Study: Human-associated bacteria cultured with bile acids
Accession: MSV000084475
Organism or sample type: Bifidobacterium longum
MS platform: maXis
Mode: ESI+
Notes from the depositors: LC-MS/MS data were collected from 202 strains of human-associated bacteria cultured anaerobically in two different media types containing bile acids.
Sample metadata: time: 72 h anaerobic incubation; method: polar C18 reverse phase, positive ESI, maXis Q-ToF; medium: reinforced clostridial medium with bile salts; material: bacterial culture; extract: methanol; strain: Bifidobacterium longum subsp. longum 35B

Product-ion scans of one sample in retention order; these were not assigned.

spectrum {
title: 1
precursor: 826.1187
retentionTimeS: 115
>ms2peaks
146.0598  3.4
188.0700  30.6
189.0746  3.9
205.0966  12.8
622.0287  100.0
623.0331  13.8
}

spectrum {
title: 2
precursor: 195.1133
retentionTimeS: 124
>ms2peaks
79.0527  10.1
83.9327  13.5
84.0788  11.5
94.0234  9.8
98.0591  100.0
98.9496  15.7
107.0489  57.2
122.9901  8.8
135.0424  41.3
136.0458  10.3
139.0878  8.1
141.9500  10.8
151.0116  7.1
154.0752  47.7
156.9574  8.1
167.1175  8.1
169.0307  14.0
195.1149  94.6
}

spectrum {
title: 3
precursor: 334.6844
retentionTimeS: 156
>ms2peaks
86.0967  28.9
125.0705  8.1
141.1015  12.6
156.1017  16.1
167.0817  21.9
183.1126  6.4
183.1495  7.5
184.1075  21.9
195.0773  11.4
201.1237  100.0
202.1282  6.6
212.1030  51.1
229.1209  6.2
229.1544  49.5
230.1589  8.1
239.1383  5.9
264.1365  7.0
309.1442  9.4
}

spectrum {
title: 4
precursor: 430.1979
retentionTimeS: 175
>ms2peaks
84.0438  5.2
98.0593  4.5
280.1665  4.9
287.1574  8.6
292.1720  5.6
296.1627  5.1
310.1610  25.8
310.6617  14.6
316.1450  9.8
325.1406  5.1
330.1409  10.1
358.1531  8.2
378.2126  4.8
380.6643  100.0
381.1638  49.2
407.1945  11.6
407.6947  5.4
430.1988  37.7
}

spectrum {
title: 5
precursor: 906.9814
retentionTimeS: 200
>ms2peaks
86.0976  38.4
120.0799  38.9
152.0587  16.4
227.1060  24.2
317.1297  12.9
333.1802  13.4
338.1393  20.9
344.1818  100.0
345.1888  25.5
353.2268  13.4
425.2549  13.6
454.2323  14.2
472.2380  13.7
583.3223  20.7
644.0024  32.4
734.3701  16.1
735.2856  12.9
869.4673  23.0
}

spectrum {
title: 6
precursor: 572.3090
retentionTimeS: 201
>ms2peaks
86.0962  19.7
96.0465  10.1
120.0779  9.6
177.1314  10.3
183.1493  20.1
194.1210  10.5
197.0936  55.7
217.1304  12.4
228.1128  11.1
229.1559  100.0
240.0955  10.5
264.0701  9.8
288.9589  10.3
312.0586  9.6
388.1473  13.6
431.1340  10.7
438.6680  10.9
512.3193  11.5
}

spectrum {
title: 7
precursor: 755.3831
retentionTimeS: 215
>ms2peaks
84.0803  13.0
102.0549  11.1
120.0813  20.5
129.1030  9.1
136.0749  13.0
140.0658  8.6
147.0774  9.3
159.0919  9.4
201.1268  7.4
212.1339  10.7
245.1120  9.4
263.1440  9.5
296.1927  9.5
309.1830  11.1
470.2591  7.6
641.0569  8.3
671.8508  9.3
755.3819  100.0
}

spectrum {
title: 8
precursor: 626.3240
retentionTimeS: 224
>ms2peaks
291.9387  3.5
393.9734  3.8
394.9724  3.5
458.9980  3.3
477.9970  3.7
540.0094  4.9
541.0075  13.5
559.0228  10.5
622.0290  9.0
623.0305  100.0
624.0341  28.1
}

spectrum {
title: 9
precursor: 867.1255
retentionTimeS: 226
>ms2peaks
129.1049  23.9
136.0711  18.4
169.1274  24.4
207.1039  18.4
227.1039  30.9
266.1216  22.8
344.1806  100.0
345.1863  26.0
437.9066  17.1
479.2672  21.1
499.2997  26.8
545.7964  16.5
583.3209  39.0
602.3572  19.5
630.8698  19.0
653.3567  23.3
755.3661  26.6
835.4196  16.5
}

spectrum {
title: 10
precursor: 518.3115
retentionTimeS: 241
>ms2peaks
128.0307  6.7
140.0689  13.2
188.1548  7.5
209.0930  7.0
209.1328  8.3
250.1303  6.7
254.1585  6.4
269.9241  9.3
275.0907  11.0
292.9920  6.4
362.9947  7.2
370.0423  6.2
398.1375  7.2
419.7514  12.1
457.3088  9.4
471.1857  7.8
500.2978  14.7
518.3152  100.0
}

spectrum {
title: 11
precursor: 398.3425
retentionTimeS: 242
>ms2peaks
86.0941  4.4
115.9618  5.1
126.1250  3.9
127.0178  6.6
140.0706  4.9
212.9480  7.3
243.9425  7.7
248.1769  7.3
280.1488  4.8
310.8599  6.3
312.0081  5.6
354.1532  3.6
372.8585  7.0
384.9549  5.3
396.3320  8.7
398.3406  100.0
}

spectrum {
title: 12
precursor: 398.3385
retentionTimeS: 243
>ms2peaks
83.0866  8.2
99.9924  8.2
100.0768  10.9
110.0682  9.4
115.9613  25.0
123.0789  9.4
141.9576  7.8
152.0052  12.5
214.0749  12.3
216.9515  9.6
252.0451  8.4
273.0762  9.6
281.9195  8.0
305.9747  9.2
316.9815  11.3
334.9808  8.6
373.9545  8.0
398.3421  100.0
}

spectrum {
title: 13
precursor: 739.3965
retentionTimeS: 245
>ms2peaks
84.0832  64.1
121.0849  60.2
129.1007  100.0
141.0652  64.1
186.1265  79.5
192.1128  57.7
327.9060  64.1
439.2460  66.6
451.1039  59.0
471.2751  60.2
515.6288  66.6
527.2511  59.0
551.3461  67.9
564.3126  64.1
624.6610  61.5
657.3122  61.5
673.8645  69.2
704.9116  69.2
}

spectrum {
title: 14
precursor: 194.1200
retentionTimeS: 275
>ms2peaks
84.9601  17.6
98.0577  10.1
107.0502  29.9
107.0981  5.1
108.0515  14.2
118.9192  7.0
135.0443  100.0
136.0435  6.7
160.9190  7.7
167.0553  8.7
168.9455  7.2
194.1170  10.6
}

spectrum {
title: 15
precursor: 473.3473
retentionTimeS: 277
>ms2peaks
80.9474  15.1
135.0025  20.2
141.0199  20.2
218.0629  11.8
233.8546  11.8
250.9621  8.4
259.1062  9.4
269.1175  8.4
272.9449  9.6
277.0809  8.9
292.8990  8.4
292.9990  10.8
327.9409  14.4
379.0656  8.9
389.1325  11.1
393.0178  13.0
405.0676  13.0
473.3493  100.0
}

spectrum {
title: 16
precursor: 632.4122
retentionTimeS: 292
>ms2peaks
245.1535  3.3
337.2505  3.5
355.2636  100.0
356.2659  25.3
357.2728  3.7
373.2752  16.0
374.2766  4.8
431.2776  16.0
432.2838  3.7
447.2399  13.6
465.2528  27.3
466.2570  9.2
483.2609  6.1
}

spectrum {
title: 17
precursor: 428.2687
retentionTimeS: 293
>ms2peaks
145.1008  4.7
185.1320  3.1
213.1646  4.2
245.1546  4.6
337.2522  4.7
355.2636  100.0
356.2677  32.1
357.2707  7.3
373.2729  4.7
411.2207  3.8
412.2227  3.0
}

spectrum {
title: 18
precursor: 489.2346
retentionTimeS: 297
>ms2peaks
80.9485  53.8
185.1343  14.0
255.2083  11.8
337.2508  14.0
355.2660  19.3
411.2179  15.4
412.2141  16.1
421.2512  12.8
431.2772  100.0
433.2368  29.5
434.2399  17.1
447.2410  69.3
453.2585  62.4
454.2538  17.5
456.2510  12.2
465.2496  37.8
483.2618  24.2
489.2320  15.4
}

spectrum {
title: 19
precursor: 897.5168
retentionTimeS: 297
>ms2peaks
80.9465  7.1
84.0412  4.7
210.0327  4.8
274.2224  4.0
431.2757  5.0
432.2789  9.9
450.3077  8.8
453.2546  21.2
465.2619  4.2
489.2366  100.0
490.2413  35.2
491.2349  34.6
492.2351  8.2
542.2989  4.0
659.3577  4.2
723.2993  3.9
861.5497  7.9
862.5494  7.1
}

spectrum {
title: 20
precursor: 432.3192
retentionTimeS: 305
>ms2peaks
90.9784  100.0
133.0628  50.0
137.1016  52.3
146.9298  52.3
152.0605  52.3
156.9621  59.3
158.0798  50.0
161.1357  46.5
192.9365  52.3
194.9453  67.4
241.1959  40.7
255.2116  57.0
302.8834  41.9
311.2386  44.2
322.2370  47.7
339.2639  62.8
405.2232  38.4
429.2540  58.1
}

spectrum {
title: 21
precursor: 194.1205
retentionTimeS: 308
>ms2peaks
84.9604  7.1
98.9778  8.1
99.9893  4.5
107.0484  95.0
108.0501  6.1
109.0596  6.9
111.0817  5.9
123.0477  8.7
124.1141  9.4
133.0650  8.8
135.0456  100.0
136.0496  6.9
148.1120  5.5
172.9513  6.1
194.1210  11.6
}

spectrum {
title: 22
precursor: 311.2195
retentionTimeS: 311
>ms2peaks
112.9237  12.2
121.1012  11.9
128.9493  10.7
133.0983  6.8
170.9253  7.1
186.1013  9.7
209.1220  14.8
212.9743  12.4
222.9213  8.3
241.9489  9.5
247.0705  13.4
251.0713  8.5
261.1276  9.7
282.9011  5.4
311.2166  100.0
}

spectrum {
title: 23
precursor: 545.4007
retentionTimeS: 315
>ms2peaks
129.1037  10.1
132.9862  10.3
165.9892  8.7
193.0768  11.7
220.9377  7.3
232.9282  12.8
240.9662  11.0
250.9358  7.8
273.0833  8.9
298.9090  8.0
310.9137  8.7
330.8363  8.0
339.4157  9.6
348.9687  11.5
349.2019  8.7
349.9364  8.7
368.8427  11.7
545.4011  100.0
}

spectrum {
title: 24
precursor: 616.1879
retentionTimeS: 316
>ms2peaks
86.0947  20.0
132.9873  22.9
229.9837  20.9
309.9485  20.9
319.2287  24.8
330.8782  20.0
333.9574  22.4
373.9977  22.9
391.9686  38.6
393.9754  35.7
436.0450  25.2
454.8270  20.0
465.9204  20.5
467.0243  20.5
476.0021  26.2
477.9829  31.4
540.0007  100.0
558.0251  83.3
}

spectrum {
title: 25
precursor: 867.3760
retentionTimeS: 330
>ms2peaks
100.9458  10.1
120.9827  9.4
140.0673  10.1
241.0027  9.6
265.9770  9.8
278.1400  9.2
326.1964  8.9
427.2256  11.0
434.8676  12.1
437.2001  13.0
453.1663  100.0
454.0435  11.0
454.1730  42.7
455.1490  12.3
533.3211  8.9
591.8376  12.1
746.3741  10.3
845.1011  11.0
}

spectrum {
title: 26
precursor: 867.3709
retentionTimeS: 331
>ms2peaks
158.9626  3.7
219.0548  4.0
226.9520  10.3
228.9581  4.3
311.1310  4.8
422.9833  4.3
430.8644  3.7
437.2362  3.9
453.1675  100.0
454.1683  21.5
455.1721  12.3
455.2977  3.7
481.2577  3.8
505.7343  5.2
527.8553  4.8
536.1547  3.8
642.8363  4.3
845.9736  4.4
}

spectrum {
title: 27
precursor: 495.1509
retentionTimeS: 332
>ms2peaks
83.0585  33.2
90.9755  11.3
124.9800  10.6
140.9132  10.4
158.9669  9.9
161.0134  9.7
162.9119  9.7
220.9350  21.9
222.9306  9.0
277.0722  19.8
285.1459  10.8
288.9215  17.1
298.9109  11.7
382.1808  12.4
429.2388  11.3
437.1900  100.0
438.1960  19.6
439.2085  11.7
}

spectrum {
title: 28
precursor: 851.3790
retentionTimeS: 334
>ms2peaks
86.0944  8.0
143.0806  7.6
158.9640  16.8
160.1059  10.0
177.0441  7.4
230.1185  12.5
341.2312  8.2
367.1788  9.8
372.9094  9.6
380.1980  8.0
422.5005  12.9
437.1957  100.0
438.1960  43.9
511.1995  8.6
543.1396  8.4
573.0154  8.8
644.0003  7.4
849.0854  12.1
}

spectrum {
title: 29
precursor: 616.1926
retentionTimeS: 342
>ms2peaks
230.9222  21.5
247.9396  21.1
269.9715  24.2
287.9446  26.6
309.9521  19.5
393.9688  93.0
413.9631  29.7
414.9554  19.9
433.9615  19.9
435.9955  39.5
455.9913  32.8
456.8485  20.3
477.9923  49.2
487.1563  19.9
540.0085  100.0
557.1649  53.1
558.0195  83.6
558.2049  26.6
}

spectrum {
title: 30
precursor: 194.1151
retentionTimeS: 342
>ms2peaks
81.0716  7.0
85.9463  10.4
89.9377  6.4
91.0531  10.6
93.0418  8.9
107.0502  56.5
108.0795  4.1
109.9295  6.6
116.0024  7.9
116.9660  6.8
117.9348  9.9
135.0442  100.0
136.0461  14.3
150.1039  7.9
194.1156  7.2
}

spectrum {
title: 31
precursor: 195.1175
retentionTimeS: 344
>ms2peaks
91.0539  13.3
98.0572  22.0
102.9539  10.2
107.0487  32.7
113.9431  7.2
121.0398  7.0
135.0441  100.0
136.0485  12.5
171.0480  5.9
187.0291  10.2
}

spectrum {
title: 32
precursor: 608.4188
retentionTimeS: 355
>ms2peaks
195.1402  3.0
215.1794  4.2
339.2685  4.7
357.2791  100.0
358.2794  21.6
359.2816  3.8
403.2686  3.4
412.2762  4.2
431.2463  15.9
432.2515  3.9
449.2583  23.6
450.2646  4.6
467.2668  11.8
468.2749  4.3
}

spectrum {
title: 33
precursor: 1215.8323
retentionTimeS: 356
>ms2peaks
431.2589  9.7
437.2647  6.6
823.5393  100.0
824.5438  45.4
825.5517  12.9
829.5564  16.9
830.5620  5.1
}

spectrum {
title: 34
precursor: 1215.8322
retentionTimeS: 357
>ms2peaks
431.2628  7.2
437.2636  25.8
823.5385  100.0
824.5424  54.6
825.5446  18.8
826.5476  3.5
827.5401  3.1
829.5565  47.6
830.5575  12.4
}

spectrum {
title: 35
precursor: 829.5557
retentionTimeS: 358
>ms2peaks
415.2821  8.2
433.2894  3.4
437.1939  26.3
437.2650  100.0
438.1946  4.9
438.2672  28.8
439.2737  7.7
455.2800  3.5
827.5336  3.2
829.5573  26.1
}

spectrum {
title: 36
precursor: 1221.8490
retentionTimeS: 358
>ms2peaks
435.2473  5.3
437.2621  59.0
438.2698  8.6
823.5377  11.1
824.5363  9.2
825.5387  18.7
827.5383  6.5
828.5494  3.6
829.5565  100.0
830.5616  61.6
831.5563  17.2
912.5261  3.2
}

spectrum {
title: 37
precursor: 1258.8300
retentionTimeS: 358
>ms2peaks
471.2275  3.3
473.2408  100.0
474.2429  23.7
475.2351  25.2
476.2398  9.8
865.5336  7.9
866.5278  4.6
867.5431  6.6
}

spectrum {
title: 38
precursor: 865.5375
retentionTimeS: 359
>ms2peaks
80.9483  24.0
82.9449  8.1
213.0886  4.3
296.1543  3.4
304.9009  4.2
357.2737  12.1
432.2489  3.4
437.2730  12.5
438.2726  6.5
467.2613  3.5
472.9585  3.6
473.2403  100.0
474.2459  21.5
475.2365  42.0
476.2422  7.2
553.1705  4.2
564.2034  4.4
766.0894  5.1
}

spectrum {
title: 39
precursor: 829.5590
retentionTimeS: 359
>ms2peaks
415.2780  8.3
416.2867  9.1
435.2404  4.8
437.1935  13.3
437.2643  100.0
438.1900  3.7
438.2682  26.0
439.2730  3.3
829.5676  13.0
}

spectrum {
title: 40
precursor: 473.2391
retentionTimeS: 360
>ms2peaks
80.9480  81.3
82.9485  12.7
309.1606  13.4
363.1752  17.4
394.1580  9.4
395.2263  29.4
411.2093  10.1
413.1893  10.5
413.2399  20.4
415.2774  30.3
416.3141  9.2
431.1639  9.9
431.2448  57.6
434.3013  11.6
437.2693  100.0
439.2675  10.8
441.2691  13.2
449.2545  32.1
}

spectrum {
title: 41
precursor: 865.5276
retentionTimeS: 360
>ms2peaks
80.9470  9.0
82.9434  5.0
105.8643  4.5
415.2856  7.0
433.3016  4.3
437.2621  30.8
438.2747  15.1
439.2787  10.6
455.2688  6.8
470.1573  4.4
473.2398  100.0
473.3656  5.6
474.2455  35.0
475.2401  40.8
476.2454  4.5
495.2242  6.6
547.2547  5.2
681.3416  4.1
}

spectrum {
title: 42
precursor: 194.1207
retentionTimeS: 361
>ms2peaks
107.0488  38.2
115.9641  6.3
119.0849  8.3
135.0443  100.0
136.0437  8.1
194.1181  10.3
}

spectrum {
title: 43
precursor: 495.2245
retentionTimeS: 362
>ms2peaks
167.0065  8.3
195.0003  8.1
216.8671  6.9
226.9396  7.7
308.8753  8.3
322.9031  7.3
357.1422  7.9
395.2165  8.3
416.2871  10.1
431.2536  6.9
433.0002  8.5
433.2623  6.9
437.2671  100.0
437.4768  7.5
438.2659  25.0
439.2630  8.1
449.1948  9.3
453.2535  9.9
}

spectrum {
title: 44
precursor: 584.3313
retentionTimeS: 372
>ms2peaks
80.9483  8.6
120.9863  7.5
128.9556  7.7
191.0687  7.7
193.0100  9.0
200.0253  9.2
230.9272  10.0
243.1363  7.1
250.0946  8.4
264.8523  12.3
264.9225  9.6
302.9069  7.1
305.8043  7.7
337.8403  7.3
344.8743  8.4
361.0434  7.5
549.0079  11.5
584.3308  100.0
}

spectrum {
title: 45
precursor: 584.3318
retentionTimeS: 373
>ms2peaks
120.9879  6.2
128.9540  15.6
158.9637  5.8
210.0493  7.3
244.8660  6.5
264.9402  10.2
284.8773  4.8
328.9356  4.2
354.8222  4.7
355.2830  7.3
377.2303  10.6
447.1077  4.2
539.1721  6.7
558.0239  9.7
581.2785  5.2
581.7294  4.4
582.3017  4.7
584.3358  100.0
}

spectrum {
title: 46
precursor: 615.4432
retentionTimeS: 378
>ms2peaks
80.9453  17.8
90.9767  24.0
127.1366  18.8
128.9533  19.7
169.1379  15.9
198.9963  18.3
348.9459  19.2
357.2912  24.0
366.9175  17.3
377.9530  18.3
425.1830  19.7
525.3336  17.3
526.3501  25.5
555.1832  38.9
555.8984  16.3
557.1693  61.0
558.1874  17.8
615.4459  100.0
}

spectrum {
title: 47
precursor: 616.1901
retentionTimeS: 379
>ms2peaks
120.9902  56.9
236.9889  46.3
269.0170  38.9
283.1136  43.1
300.9001  35.8
348.8232  56.9
384.8613  46.3
393.9646  41.1
407.1770  34.7
477.9902  46.3
506.1647  36.8
525.3460  70.5
540.0051  100.0
557.1544  44.2
558.0176  57.9
585.1552  40.0
613.3404  43.1
614.1861  43.1
}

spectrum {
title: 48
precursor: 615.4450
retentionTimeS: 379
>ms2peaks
90.9739  20.4
140.0717  36.0
202.9567  19.9
280.9168  19.9
299.2057  20.4
341.6623  19.0
364.8955  22.8
424.3089  23.7
437.2635  23.7
525.3370  21.8
541.1554  20.8
543.1865  19.4
555.1557  24.2
556.1583  23.2
557.1608  100.0
558.1647  29.4
572.1588  20.8
615.4507  60.2
}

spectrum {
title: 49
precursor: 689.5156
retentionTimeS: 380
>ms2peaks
158.9653  9.7
163.0999  3.1
172.0403  4.5
216.9480  3.8
226.9507  6.3
262.9934  4.6
284.9165  3.9
287.1105  4.2
353.1016  3.7
353.2661  3.6
363.1391  4.3
365.1325  4.3
374.8956  3.7
519.0998  3.3
541.1729  3.2
674.4964  4.3
686.5742  3.2
689.5172  100.0
}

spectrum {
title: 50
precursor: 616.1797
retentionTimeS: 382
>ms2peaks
128.9514  18.7
161.0178  11.5
250.9115  17.3
283.0159  13.0
331.0133  11.3
391.8138  10.8
393.9667  18.5
401.9480  12.5
476.0014  16.1
483.1489  11.5
501.4063  11.3
540.0132  53.7
557.1678  72.2
558.0132  22.8
558.1761  33.3
613.3621  10.8
614.1741  13.4
616.1711  100.0
}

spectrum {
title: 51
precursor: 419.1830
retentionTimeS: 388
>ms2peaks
83.0610  12.7
107.0836  8.7
127.0811  4.1
146.9808  8.4
221.0565  8.4
229.1937  6.7
254.1474  6.7
285.1110  7.0
310.2861  6.2
321.1392  22.8
354.9816  4.8
416.2891  7.5
417.3429  9.6
419.1843  100.0
}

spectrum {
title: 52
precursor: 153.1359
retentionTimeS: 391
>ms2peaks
82.0358  4.6
96.0802  5.6
116.0544  4.5
123.0929  4.8
125.1060  23.0
126.1135  5.0
139.1199  5.6
151.1203  4.8
153.1386  100.0
}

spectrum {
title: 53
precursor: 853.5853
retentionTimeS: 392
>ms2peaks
90.9806  9.1
191.0454  8.4
242.9436  8.2
243.9386  8.6
310.9295  6.8
332.1458  7.9
332.2543  7.5
378.9146  18.8
450.9831  8.4
510.8435  7.5
511.2239  6.8
515.3448  7.2
550.7056  7.5
552.8806  7.5
650.8837  8.6
770.4550  7.0
771.1289  7.0
853.5836  100.0
}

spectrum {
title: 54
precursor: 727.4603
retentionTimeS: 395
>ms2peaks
128.9532  23.1
157.0272  9.6
158.9620  14.4
200.9585  13.7
216.9261  12.8
226.9547  12.8
252.8769  19.9
264.9306  7.9
310.8401  7.9
320.8734  23.5
322.8581  8.9
341.2137  8.1
370.3483  7.9
586.2872  7.9
661.4398  9.6
675.8806  8.9
725.1445  8.6
727.4621  100.0
}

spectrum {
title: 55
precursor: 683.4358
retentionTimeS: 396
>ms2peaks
123.0374  4.4
177.0674  6.0
178.9427  5.8
216.9243  7.5
349.1834  5.4
363.8679  4.2
385.8871  4.3
409.1089  6.5
411.1229  5.5
413.2222  4.7
437.2748  4.3
481.2095  4.3
531.6805  5.5
614.3750  6.3
657.3918  4.6
680.4995  4.3
681.4944  4.5
683.4346  100.0
}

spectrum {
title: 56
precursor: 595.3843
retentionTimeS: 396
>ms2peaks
128.9546  11.3
171.0690  6.1
190.9312  5.7
200.9507  21.4
211.1907  6.8
213.0603  6.1
226.9459  5.4
252.8758  6.9
253.8725  9.1
273.8489  6.3
303.8649  5.8
309.8543  7.6
312.3246  9.4
329.1737  11.2
393.1954  8.7
416.8354  5.5
509.2894  9.9
595.3857  100.0
}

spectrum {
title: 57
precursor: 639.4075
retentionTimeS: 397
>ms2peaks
101.0699  5.6
113.0544  6.1
123.0405  6.3
158.9654  5.2
200.9489  11.1
208.0668  4.4
219.1418  6.1
296.8976  7.5
300.0071  4.6
302.1440  4.4
317.9026  6.1
351.2549  6.1
404.8900  6.6
437.2620  5.1
482.7255  6.2
520.9601  5.4
542.9837  5.5
639.4099  100.0
}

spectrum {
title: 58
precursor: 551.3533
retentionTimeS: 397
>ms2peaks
156.0735  8.6
158.9605  5.8
184.8893  5.8
185.8872  4.4
246.1250  7.8
273.1470  5.0
282.2864  8.2
345.2418  15.6
346.7886  7.6
358.2321  4.5
377.1345  4.4
425.2014  6.1
437.2618  7.9
437.2881  8.4
465.2488  5.0
481.2782  9.5
508.1371  7.9
551.3532  100.0
}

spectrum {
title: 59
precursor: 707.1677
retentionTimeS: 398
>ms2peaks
97.1022  11.1
128.9524  11.4
158.9612  15.4
182.0850  14.2
184.0748  10.1
194.0198  11.6
200.9526  12.2
226.9561  20.3
242.8503  9.9
310.9982  14.2
336.9210  9.4
387.1287  9.9
419.1167  12.2
437.1979  11.6
575.3515  10.1
661.0805  12.9
704.3818  10.1
707.1697  100.0
}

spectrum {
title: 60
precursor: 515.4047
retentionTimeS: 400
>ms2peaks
83.0605  100.0
85.0630  4.9
86.9881  4.3
90.9754  4.1
123.0399  3.7
128.9542  11.6
148.0495  6.7
153.0468  3.5
184.8913  6.5
225.0840  5.1
243.8529  4.1
244.8372  3.8
256.2617  3.7
284.8079  4.6
320.8575  3.6
378.8129  3.9
455.3344  17.1
476.1688  3.5
}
